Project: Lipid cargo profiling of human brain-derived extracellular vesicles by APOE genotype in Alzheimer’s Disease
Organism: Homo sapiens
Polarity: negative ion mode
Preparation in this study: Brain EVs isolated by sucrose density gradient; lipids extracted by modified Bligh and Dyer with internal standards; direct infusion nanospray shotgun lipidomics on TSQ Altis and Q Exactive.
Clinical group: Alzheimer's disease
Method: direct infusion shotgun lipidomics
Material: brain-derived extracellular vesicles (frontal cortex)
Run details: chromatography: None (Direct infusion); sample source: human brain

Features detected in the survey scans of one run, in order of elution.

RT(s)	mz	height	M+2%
199	901.628	6.5e4	-
199	584.518	6.3e4	-
199	769.502	5.9e4	-
199	634.949	5.7e4	-
199	659.576	4.7e4	-
200	808.527	1.5e5	-
200	737.997	1.3e5	-
200	786.567	1.2e5	-
200	836.579	1.1e5	-
200	779.581	9.9e4	-
200	836.620	9.4e4	-
200	775.935	9.1e4	-
200	796.599	8.9e4	-
200	934.539	8.9e4	-
200	556.317	8.5e4	-
200	825.932	7.9e4	-
200	796.514	7.7e4	-
200	694.957	7.1e4	-
200	632.492	6.6e4	-
200	902.549	6.0e4	-
200	835.647	5.8e4	-
200	827.494	5.4e4	-
200	704.945	5.3e4	-
200	714.500	8.4e4	-
200	820.515	6.4e4	-
201	840.575	1.8e5	-
201	910.554	1.7e5	-
201	835.627	1.5e5	-
201	619.416	1.5e5	-
201	670.592	1.4e5	-
201	833.519	1.3e5	-
201	576.954	1.1e5	-
201	799.566	8.7e4	-
201	643.555	8.6e4	-
201	736.989	8.6e4	-
201	711.980	8.4e4	-
201	818.628	6.9e4	-
201	630.207	6.8e4	-
201	711.626	6.8e4	-
201	920.926	5.7e4	-
201	614.528	5.7e4	-
201	949.566	5.4e4	-
201	660.542	5.4e4	-
201	682.508	5.3e4	-
201	861.946	4.8e4	-
201	892.950	4.8e4	-
202	807.552	1.8e5	-
202	845.567	1.7e5	-
202	826.516	1.6e5	-
202	745.558	1.3e5	-
202	780.569	1.2e5	-
202	875.678	1.0e5	-
202	699.479	1.0e5	-
202	800.508	9.4e4	-
202	807.502	9.1e4	-
202	909.873	8.0e4	-
202	830.549	8.0e4	-
202	845.631	7.3e4	-
202	860.538	6.2e4	-
202	795.572	6.1e4	-
202	570.466	5.5e4	-
202	798.531	5.4e4	-
202	958.942	5.3e4	-
202	842.952	5.2e4	-
202	787.569	5.0e4	-
202	620.945	4.4e4	-
203	558.406	4.6e4	-
204	638.953	2.5e4	-
205	954.928	3.1e4	-
205	599.529	2.0e4	-
206	903.609	5.8e4	-
206	795.519	4.4e4	-
206	902.936	3.5e4	-
206	558.284	3.3e4	-
206	781.573	3.3e4	-
206	753.505	3.4e4	-
206	826.881	3.2e4	-
207	694.957	3.4e4	-
208	617.947	2.7e4	-
208	792.955	2.7e4	-
209	764.537	5.4e4	-
209	630.207	5.2e4	-
209	682.574	4.6e4	-
209	791.542	1.8e5	-
209	835.627	1.8e5	-
209	872.676	1.7e5	-
209	842.592	1.6e5	-
209	738.503	1.6e5	-
209	914.640	1.6e5	-
209	826.516	1.5e5	-
209	825.549	1.5e5	-
209	654.560	1.5e5	-
209	722.514	1.4e5	-
209	776.559	1.4e5	-
209	764.522	1.4e5	-
209	861.662	1.4e5	-
209	772.551	1.4e5	-
209	592.949	1.4e5	-
209	619.416	1.3e5	-
209	833.519	1.3e5	-
209	745.503	1.3e5	-
209	658.527	1.3e5	-
209	809.552	1.2e5	-
209	721.503	1.2e5	-
209	826.490	1.2e5	-
209	711.479	1.2e5	-
209	836.580	1.2e5	-
209	862.609	1.2e5	-
209	900.624	1.1e5	-
209	874.609	1.1e5	-
209	822.634	1.1e5	-
209	580.326	1.1e5	-
209	659.520	1.0e5	-
209	856.537	1.0e5	-
209	798.563	1.0e5	-
209	752.560	1.0e5	-
209	729.563	1.0e5	-
209	686.270	9.9e4	-
209	754.576	9.8e4	-
209	917.541	9.8e4	-
209	723.497	9.7e4	-
209	901.546	9.7e4	-
209	842.628	9.7e4	-
209	818.582	9.7e4	-
209	822.529	9.6e4	-
209	781.537	8.7e4	-
209	799.566	8.7e4	-
209	819.519	8.5e4	-
209	881.520	8.3e4	-
209	832.644	8.2e4	-
209	814.524	8.2e4	-
209	714.499	8.2e4	-
209	782.531	8.2e4	-
209	631.508	8.1e4	-
209	818.628	7.8e4	-
209	889.580	7.8e4	-
209	714.301	7.7e4	-
209	565.439	7.3e4	-
209	709.944	7.3e4	-
209	949.529	7.3e4	-
209	769.503	7.2e4	-
209	784.507	7.1e4	-
209	819.615	7.1e4	-
209	578.275	7.0e4	-
209	893.537	6.7e4	-
209	661.547	6.7e4	-
209	694.475	6.7e4	-
209	627.532	6.6e4	-
209	634.949	6.6e4	-
209	820.933	6.4e4	-
209	819.552	6.1e4	-
209	676.949	6.0e4	-
209	804.516	5.8e4	-
209	949.566	5.7e4	-
209	898.509	5.7e4	-
209	597.429	5.2e4	-
209	758.490	5.2e4	-
209	671.595	4.9e4	-
209	804.938	4.8e4	-
209	871.535	4.8e4	-
210	832.550	1.1e5	-
210	699.478	9.2e4	-
210	700.501	8.7e4	-
210	740.012	6.9e4	-
210	812.509	6.5e4	-
210	806.532	6.4e4	-
210	796.514	6.3e4	-
210	850.523	6.2e4	-
210	971.944	5.8e4	-
210	622.372	5.7e4	-
210	807.503	5.3e4	-
210	800.506	5.2e4	-
210	779.520	4.9e4	-
210	858.947	4.6e4	-
210	752.535	4.4e4	-
210	925.926	4.8e4	-
211	592.363	7.7e4	-
211	757.503	6.8e4	-
211	775.936	6.4e4	-
211	804.539	6.4e4	-
211	594.379	5.8e4	-
211	712.487	1.8e5	-
211	619.917	1.5e5	-
211	737.494	1.4e5	-
211	728.012	1.4e5	-
211	640.347	1.3e5	-
211	739.004	1.2e5	-
211	808.527	1.0e5	-
211	859.531	1.0e5	-
211	841.581	9.4e4	-
211	751.528	8.0e4	-
211	880.498	7.1e4	-
211	636.352	6.7e4	-
211	901.628	6.4e4	-
211	687.607	6.1e4	-
211	564.330	5.7e4	-
211	823.531	5.1e4	-
211	920.945	4.7e4	-
211	574.957	4.4e4	-
211	860.595	4.3e4	-
